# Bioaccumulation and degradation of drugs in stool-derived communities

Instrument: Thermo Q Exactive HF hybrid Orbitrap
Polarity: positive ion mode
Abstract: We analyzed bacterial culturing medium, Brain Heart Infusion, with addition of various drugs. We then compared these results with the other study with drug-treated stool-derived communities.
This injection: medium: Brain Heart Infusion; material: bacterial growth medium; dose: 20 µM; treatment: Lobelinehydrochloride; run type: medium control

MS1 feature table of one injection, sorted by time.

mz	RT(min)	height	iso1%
260.172	2.95	1.4e6	-
675.284	2.95	1.4e6	-
400.230	2.95	1.4e6	-
252.134	2.95	1.3e6	-
675.331	2.95	1.3e6	-
261.119	2.95	1.2e6	-
181.157	2.95	1.1e6	-
290.207	2.95	9.2e5	-
290.183	2.95	4.4e5	-
158.092	2.95	3.4e6	-
457.277	2.95	2.6e6	28
118.065	2.95	1.9e6	-
336.140	2.95	1.9e6	-
322.708	2.95	1.7e6	-
315.203	2.95	1.3e6	-
414.246	2.95	1.0e6	-
315.713	2.95	9.4e5	-
388.231	2.95	9.3e5	-
574.806	2.95	7.9e5	-
572.340	2.95	4.7e5	-
517.297	2.95	3.9e5	-
98.060	2.95	3.4e5	-
138.137	2.96	2.7e6	-
263.087	2.96	2.6e6	-
577.247	2.96	1.8e6	-
317.193	2.96	1.8e6	-
360.224	2.96	1.6e6	-
582.302	2.96	1.5e6	57
112.087	2.96	1.3e6	-
174.471	2.96	1.3e6	-
313.187	2.96	1.3e6	-
174.135	2.96	1.3e6	-
734.871	2.96	8.6e5	-
258.187	2.96	8.6e5	-
131.084	2.96	8.3e5	-
438.736	2.96	7.7e5	-
517.274	2.96	7.2e5	-
275.179	2.96	6.2e5	-
301.187	2.96	5.5e5	-
113.071	2.96	5.4e5	-
371.664	2.96	5.4e5	-
539.769	2.96	5.3e5	-
85.076	2.96	3.3e5	-
247.658	2.97	2.5e6	-
490.215	2.97	2.5e6	35
293.218	2.97	2.4e6	-
372.224	2.97	2.0e6	-
147.614	2.97	1.6e6	-
146.614	2.97	1.5e6	-
101.108	2.97	1.4e6	-
112.076	2.97	1.1e6	-
191.066	2.97	8.5e5	-
92.131	2.97	7.8e5	-
431.262	2.97	7.0e5	-
430.241	2.97	3.0e6	-
213.098	2.97	3.0e6	-
396.237	2.97	2.8e6	55
289.187	2.97	2.7e6	-
70.066	2.97	1.4e6	-
102.092	2.97	6.3e5	-
416.250	2.97	5.7e5	-
146.129	2.97	5.3e5	-
61.538	2.97	5.3e5	-
503.282	2.97	5.2e5	-
213.135	2.97	5.2e5	-
384.188	2.97	4.9e5	-
207.627	2.97	4.8e5	-
99.092	2.97	4.6e5	-
79.021	2.97	3.3e5	-
494.309	2.98	2.2e6	43
533.275	2.98	1.1e6	-
231.623	2.98	9.0e5	-
411.217	2.98	8.9e5	-
611.305	2.98	8.2e5	-
475.288	2.98	4.4e5	-
61.539	2.98	4.3e5	-
127.087	2.98	3.6e5	-
257.234	2.99	2.8e6	-
257.124	2.99	2.2e6	-
391.201	2.99	1.8e6	17
285.120	2.99	1.5e6	-
662.823	2.99	1.2e6	39
260.053	2.99	1.2e6	-
657.328	2.99	1.2e6	-
347.204	2.99	9.2e5	-
558.325	2.99	9.1e5	-
129.121	2.99	8.0e5	-
257.179	2.99	7.9e5	-
493.178	2.99	7.3e5	-
219.147	2.99	6.0e5	-
425.263	2.99	4.3e5	-
321.141	3.00	3.5e6	-
319.198	3.00	2.8e6	16
391.146	3.00	1.9e6	-
262.103	3.00	1.9e6	-
522.765	3.00	1.5e6	70
416.226	3.00	1.1e6	-
314.146	3.00	1.0e6	-
534.253	3.00	7.8e5	-
402.234	3.00	7.1e5	-
249.072	3.00	7.1e5	-
695.343	3.00	6.5e5	79
477.752	3.00	5.9e5	-
384.206	3.00	5.9e5	-
64.033	3.00	5.8e5	-
344.722	3.00	5.4e5	-
474.256	3.00	4.5e5	-
106.050	3.00	4.4e5	-
461.272	3.00	4.2e5	-
120.607	3.00	4.1e5	-
437.247	3.00	4.1e5	-
347.193	3.00	3.5e6	12
208.653	3.00	3.1e6	20
219.134	3.00	1.5e6	-
375.199	3.00	1.5e6	-
222.656	3.00	1.5e6	-
473.272	3.00	1.2e6	-
416.298	3.00	1.2e6	27
221.077	3.00	1.2e6	-
578.797	3.00	1.1e6	52
662.318	3.00	8.1e5	-
418.230	3.00	6.7e5	-
267.156	3.00	6.5e5	-
376.146	3.00	6.4e5	-
588.292	3.00	4.8e5	-
406.157	3.00	4.8e5	-
258.174	3.00	4.6e5	-
445.314	3.00	4.2e5	-
340.198	3.00	3.9e5	-
291.174	3.00	3.9e5	-
461.247	3.00	3.8e5	-
287.148	3.00	3.5e5	-
266.179	3.01	2.8e6	26
251.167	3.01	2.0e6	33
333.188	3.01	1.9e6	-
319.161	3.01	1.7e6	-
294.148	3.01	1.3e6	-
523.753	3.01	1.2e6	54
489.267	3.01	1.1e6	25
663.324	3.01	8.7e5	54
80.050	3.01	5.4e5	-
225.645	3.01	5.2e5	-
270.120	3.02	2.8e6	-
318.130	3.02	1.6e6	-
388.292	3.02	1.5e6	17
467.741	3.02	1.5e6	42
194.650	3.02	1.4e6	26
163.108	3.02	9.3e5	-
230.168	3.02	8.2e5	-
414.217	3.02	7.7e5	-
374.215	3.02	7.6e5	-
409.735	3.02	7.4e5	-
244.172	3.02	7.4e5	-
405.210	3.02	6.9e5	-
349.208	3.02	6.2e5	-
322.154	3.02	5.8e5	-
323.201	3.02	5.6e5	-
279.677	3.02	5.5e5	-
429.246	3.02	5.4e5	-
287.673	3.02	5.0e5	-
459.329	3.02	4.1e5	-
342.141	3.02	4.1e5	-
211.642	3.02	4.0e5	-
448.239	3.02	3.7e5	-
377.131	3.02	4.0e6	16
361.183	3.02	1.6e6	-
649.820	3.02	1.5e6	85
338.513	3.02	1.5e6	57
277.151	3.02	1.2e6	-
215.648	3.02	1.1e6	-
377.203	3.02	1.1e6	-
346.209	3.02	1.0e6	-
473.345	3.02	8.7e5	-
237.176	3.02	8.3e5	-
654.358	3.02	7.3e5	33
287.177	3.02	6.3e5	-
287.244	3.02	5.0e5	-
803.378	3.02	4.4e5	-
459.256	3.02	4.1e5	-
192.124	3.02	4.0e5	-
256.645	3.02	3.8e5	-
206.127	3.02	3.5e5	-
411.246	3.02	3.1e5	-
387.713	3.03	2.5e6	48
376.219	3.03	1.2e6	-
551.231	3.03	1.2e6	24
205.118	3.03	1.2e6	-
271.104	3.03	1.0e6	-
618.310	3.03	6.4e5	-
252.169	3.03	6.2e5	46
298.685	3.03	6.1e5	-
294.689	3.03	5.4e5	-
363.199	3.03	4.7e5	-
286.685	3.03	3.7e5	44
489.225	3.03	3.7e5	-
591.294	3.04	4.0e6	57
289.162	3.04	3.9e6	11
290.146	3.04	3.5e6	-
199.132	3.04	2.0e6	19
325.148	3.04	1.7e6	27
374.276	3.04	1.5e6	-
335.193	3.04	1.3e6	23
404.227	3.04	1.2e6	25
526.773	3.04	1.0e6	46
332.193	3.04	9.4e5	-
273.174	3.04	7.5e5	-
360.199	3.04	7.4e5	-
383.240	3.04	6.7e5	30
258.679	3.04	6.2e5	-
489.115	3.04	6.2e5	-
244.124	3.04	5.4e5	-
307.205	3.04	5.2e5	-
414.718	3.04	4.7e5	-
512.247	3.04	4.2e5	-
419.189	3.04	3.7e5	-
315.688	3.04	3.5e5	-
325.167	3.04	3.5e5	-
321.208	3.04	3.4e5	-
373.683	3.04	3.3e5	-
238.155	3.04	3.3e5	-
434.223	3.04	3.2e5	-
404.214	3.04	3.8e6	20
517.335	3.04	3.3e6	26
518.265	3.04	2.8e6	50
362.204	3.04	2.0e6	-
201.645	3.04	1.6e6	15
266.166	3.04	1.6e6	24
363.188	3.04	1.5e6	15
380.203	3.04	1.3e6	-
295.150	3.04	1.3e6	-
187.642	3.04	1.1e6	-
213.208	3.04	9.7e5	-
237.164	3.04	9.7e5	-
252.163	3.04	9.3e5	-
432.220	3.04	8.9e5	-
391.194	3.04	7.8e5	-
623.216	3.04	7.1e5	-
402.283	3.04	7.0e5	-
319.173	3.04	6.4e5	-
272.682	3.04	6.4e5	-
265.674	3.04	5.6e5	-
366.213	3.04	5.6e5	-
410.214	3.04	5.4e5	-
294.677	3.04	4.9e5	-
292.164	3.04	4.7e5	-
408.209	3.04	4.7e5	-
309.695	3.04	4.6e5	-
525.315	3.04	4.2e5	-
418.205	3.04	4.2e5	-
718.867	3.04	4.0e5	-
427.709	3.04	3.8e5	-
301.685	3.04	3.6e5	-
280.680	3.04	3.6e5	-
433.241	3.04	3.5e5	-
390.210	3.04	3.3e5	-
569.779	3.04	3.1e5	55
390.198	3.05	1.4e6	-
391.182	3.05	7.2e5	-
551.195	3.05	5.6e5	-
533.616	3.05	4.3e5	69
388.713	3.05	4.2e5	-
287.681	3.05	3.9e5	-
349.172	3.06	2.1e6	16
173.134	3.06	1.0e6	-
238.166	3.06	7.1e5	-
377.167	3.06	6.1e5	-
401.263	3.06	4.8e5	-
308.159	3.06	3.9e5	-
259.627	3.07	1.5e6	24
300.198	3.07	5.8e5	29
226.082	3.07	5.6e5	-
401.895	3.07	4.7e5	53
243.151	3.07	3.2e5	-
491.788	3.07	1.5e6	50
178.071	3.07	7.5e5	-
200.637	3.07	6.4e5	-
420.714	3.07	6.2e5	44
328.194	3.07	5.9e5	63
587.310	3.07	5.0e5	-
192.087	3.08	6.2e5	-
156.593	3.08	4.7e5	-
484.781	3.08	3.4e5	44
316.188	3.09	4.4e6	36
151.035	3.09	1.1e6	12
142.590	3.09	5.7e5	-
201.632	3.09	4.5e5	-
352.118	3.09	8.8e5	-
187.629	3.09	8.6e5	16
380.217	3.09	6.5e5	50
173.626	3.09	4.3e5	25
374.251	3.09	3.4e5	-
166.114	3.10	1.4e6	-
346.245	3.10	6.0e5	20
312.178	3.10	5.0e5	-
86.097	3.11	2.6e6	-
303.214	3.11	2.5e6	13
152.111	3.11	8.5e5	12
477.773	3.11	4.4e5	-
216.632	3.11	3.8e5	20
202.635	3.11	3.7e5	-
376.256	3.11	3.7e5	-
216.140	3.11	3.5e5	-
143.597	3.11	3.3e5	-
275.208	3.12	3.2e6	12
412.231	3.12	3.7e5	-
230.143	3.12	3.3e5	-
266.658	3.12	1.2e6	22
532.310	3.12	3.9e5	-
357.694	3.14	6.0e5	51
74.097	3.16	1.7e6	-
81.017	3.17	9.4e5	-
426.223	3.18	1.8e6	36
380.235	3.18	3.9e5	45
284.484	3.19	6.8e5	44
86.097	3.19	3.5e6	-
233.125	3.19	3.8e5	-
118.065	3.20	1.9e6	-
60.045	3.20	1.3e6	-
81.017	3.20	1.1e6	-
107.071	3.20	8.1e5	6
74.097	3.21	1.8e6	-
322.175	3.21	3.6e5	-
90.055	3.23	2.4e6	-
118.065	3.23	2.1e6	-
72.081	3.23	1.4e6	-
390.704	3.23	7.0e5	52
86.097	3.24	2.9e6	-
125.986	3.28	9.3e5	-
167.013	3.28	7.7e5	-
214.101	3.29	4.5e5	-
146.165	3.31	3.7e6	7
86.097	3.31	2.9e6	-
242.983	3.31	1.3e6	-
141.959	3.32	2.6e6	-
118.065	3.33	2.2e6	-
95.049	3.35	7.3e5	-
90.092	3.36	6.5e5	-
74.097	3.37	2.4e6	-
107.071	3.37	1.1e6	-
60.045	3.37	1.7e6	-
159.969	3.38	9.7e5	-
90.055	3.39	2.4e6	-
113.964	3.39	8.3e5	-
86.097	3.40	3.0e6	-
81.017	3.40	1.6e6	-
86.060	3.40	8.2e5	-
61.040	3.42	1.4e6	-
214.101	3.42	3.3e5	-
107.071	3.43	1.2e6	-
81.017	3.45	1.3e6	-
118.065	3.47	2.4e6	-
107.071	3.47	1.2e6	-
214.080	3.47	3.7e5	-
60.045	3.49	1.7e6	-
81.017	3.51	1.2e6	-
88.112	3.51	6.4e5	-
89.060	3.55	5.9e5	-
118.065	3.56	2.2e6	-
60.045	3.56	1.7e6	-
86.097	3.58	2.5e6	-
61.040	3.58	1.5e6	-
81.017	3.59	9.0e5	-
102.128	3.61	1.1e6	-
90.055	3.63	2.1e6	-
74.097	3.63	1.9e6	-
102.128	3.67	1.2e6	-
118.065	3.68	2.1e6	-
61.040	3.71	1.6e6	-
60.045	3.72	2.2e6	-
90.055	3.74	2.2e6	-
88.112	3.74	8.2e5	-
86.060	3.75	5.3e5	-
60.045	3.78	2.5e6	-
